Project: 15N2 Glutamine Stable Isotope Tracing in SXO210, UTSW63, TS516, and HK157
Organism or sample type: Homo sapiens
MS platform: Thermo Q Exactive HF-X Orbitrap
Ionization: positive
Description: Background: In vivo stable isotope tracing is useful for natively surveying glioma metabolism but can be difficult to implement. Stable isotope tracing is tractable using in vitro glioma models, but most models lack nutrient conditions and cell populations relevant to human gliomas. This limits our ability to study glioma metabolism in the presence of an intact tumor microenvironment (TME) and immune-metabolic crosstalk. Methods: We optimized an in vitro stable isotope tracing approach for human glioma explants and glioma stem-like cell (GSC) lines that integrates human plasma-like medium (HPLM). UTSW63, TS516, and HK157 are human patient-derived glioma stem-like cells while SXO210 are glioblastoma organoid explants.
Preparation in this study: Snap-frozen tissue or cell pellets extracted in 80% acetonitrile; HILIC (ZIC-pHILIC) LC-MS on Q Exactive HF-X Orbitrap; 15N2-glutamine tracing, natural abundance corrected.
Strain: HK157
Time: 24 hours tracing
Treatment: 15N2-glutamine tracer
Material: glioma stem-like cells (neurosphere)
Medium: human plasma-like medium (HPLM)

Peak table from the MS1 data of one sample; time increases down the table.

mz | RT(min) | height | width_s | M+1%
158.153 | 6.73 | 2.2e5 | 7 | -
136.940 | 6.73 | 1.5e5 | 19 | -
239.120 | 6.73 | 6.1e4 | 8 | -
357.001 | 6.73 | 5.8e4 | 9 | -
302.101 | 6.73 | 5.4e4 | 8 | -
131.117 | 6.73 | 4.8e4 | 10 | -
442.962 | 6.73 | 4.7e4 | 10 | -
387.053 | 6.73 | 3.3e4 | 10 | -
89.107 | 6.73 | 3.3e4 | 19 | -
314.145 | 6.73 | 3.2e4 | 14 | -
73.076 | 6.75 | 3.2e4 | 14 | -
127.086 | 6.75 | 2.6e4 | 10 | -
111.091 | 6.77 | 2.1e5 | 14 | -
154.004 | 6.77 | 1.2e5 | 16 | -
202.968 | 6.77 | 8.2e4 | 17 | -
206.027 | 6.77 | 6.6e4 | 15 | -
222.083 | 6.77 | 5.7e4 | 29 | -
199.998 | 6.77 | 5.3e4 | 13 | -
82.052 | 6.77 | 3.4e4 | 30 | -
146.018 | 6.77 | 3.2e4 | 10 | -
268.863 | 6.77 | 2.5e4 | 14 | -
237.978 | 6.77 | 2.3e4 | 14 | -
247.003 | 6.79 | 2.0e5 | 12 | -
162.152 | 6.79 | 1.8e5 | 6 | -
166.051 | 6.79 | 1.6e5 | 26 | -
162.099 | 6.79 | 1.5e5 | 6 | -
162.105 | 6.79 | 1.5e5 | 5 | -
184.919 | 6.79 | 1.4e5 | 16 | -
278.954 | 6.79 | 1.2e5 | 16 | -
186.995 | 6.79 | 1.0e5 | 13 | -
124.024 | 6.79 | 8.4e4 | 15 | -
201.071 | 6.79 | 5.3e4 | 14 | -
274.909 | 6.79 | 4.3e4 | 15 | -
403.178 | 6.79 | 3.0e4 | 12 | -
101.107 | 6.79 | 2.7e4 | 9 | -
118.068 | 6.79 | 2.3e4 | 18 | -
262.980 | 6.81 | 1.8e5 | 14 | -
222.004 | 6.81 | 1.8e5 | 16 | -
182.080 | 6.81 | 1.4e5 | 3 | -
200.067 | 6.81 | 1.1e5 | 7 | -
306.857 | 6.81 | 7.2e4 | 12 | -
282.839 | 6.81 | 6.9e4 | 8 | -
356.855 | 6.81 | 6.5e4 | 8 | -
142.035 | 6.81 | 6.1e4 | 16 | -
242.961 | 6.81 | 4.4e4 | 21 | -
302.973 | 6.81 | 3.9e4 | 10 | -
294.928 | 6.81 | 3.5e4 | 9 | -
279.038 | 6.81 | 3.2e4 | 8 | -
332.893 | 6.81 | 3.1e4 | 15 | -
80.313 | 6.81 | 2.3e4 | 7 | -
102.091 | 6.83 | 3.6e5 | 12 | -
120.966 | 6.83 | 1.8e5 | 20 | -
250.891 | 6.83 | 1.8e5 | 14 | -
158.012 | 6.83 | 1.7e5 | 20 | -
266.864 | 6.83 | 1.5e5 | 14 | -
200.893 | 6.83 | 1.1e5 | 21 | -
262.977 | 6.83 | 8.1e4 | 27 | -
329.006 | 6.83 | 7.6e4 | 8 | -
344.979 | 6.83 | 7.0e4 | 15 | -
372.828 | 6.83 | 6.5e4 | 9 | -
266.922 | 6.83 | 6.5e4 | 13 | -
318.946 | 6.83 | 6.1e4 | 7 | -
360.956 | 6.83 | 5.5e4 | 12 | -
322.831 | 6.83 | 5.3e4 | 9 | -
282.895 | 6.83 | 5.0e4 | 12 | -
178.873 | 6.83 | 3.9e4 | 29 | -
348.867 | 6.83 | 3.8e4 | 15 | -
123.079 | 6.83 | 3.8e4 | 19 | -
359.027 | 6.83 | 3.3e4 | 11 | -
222.000 | 6.83 | 2.5e4 | 13 | -
286.942 | 6.83 | 2.4e4 | 11 | -
242.877 | 6.83 | 2.4e4 | 11 | -
340.880 | 6.83 | 2.4e4 | 16 | -
199.038 | 6.85 | 3.5e5 | 22 | -
103.039 | 6.85 | 1.8e5 | 7 | -
184.094 | 6.85 | 1.2e5 | 8 | -
163.109 | 6.85 | 1.0e5 | 10 | -
168.945 | 6.85 | 9.7e4 | 12 | -
192.023 | 6.85 | 8.1e4 | 5 | -
206.076 | 6.85 | 7.8e4 | 7 | -
207.997 | 6.85 | 7.1e4 | 6 | -
234.917 | 6.85 | 6.9e4 | 14 | -
85.028 | 6.85 | 6.1e4 | 7 | -
143.117 | 6.85 | 5.4e4 | 9 | -
144.065 | 6.85 | 4.8e4 | 13 | -
167.078 | 6.85 | 4.7e4 | 17 | -
384.918 | 6.85 | 4.2e4 | 8 | -
122.096 | 6.85 | 3.6e4 | 22 | -
226.987 | 6.85 | 3.5e4 | 10 | -
138.027 | 6.85 | 3.0e4 | 16 | -
388.802 | 6.85 | 2.9e4 | 12 | -
169.133 | 6.85 | 2.8e4 | 7 | -
368.941 | 6.85 | 2.7e4 | 6 | -
144.959 | 6.85 | 2.2e4 | 8 | -
162.075 | 6.87 | 1.5e5 | 6 | -
290.883 | 6.87 | 6.8e4 | 10 | -
262.110 | 6.87 | 4.5e4 | 30 | -
257.992 | 6.87 | 4.3e4 | 7 | -
200.022 | 6.89 | 4.6e4 | 10 | -
118.064 | 6.89 | 4.1e4 | 8 | -
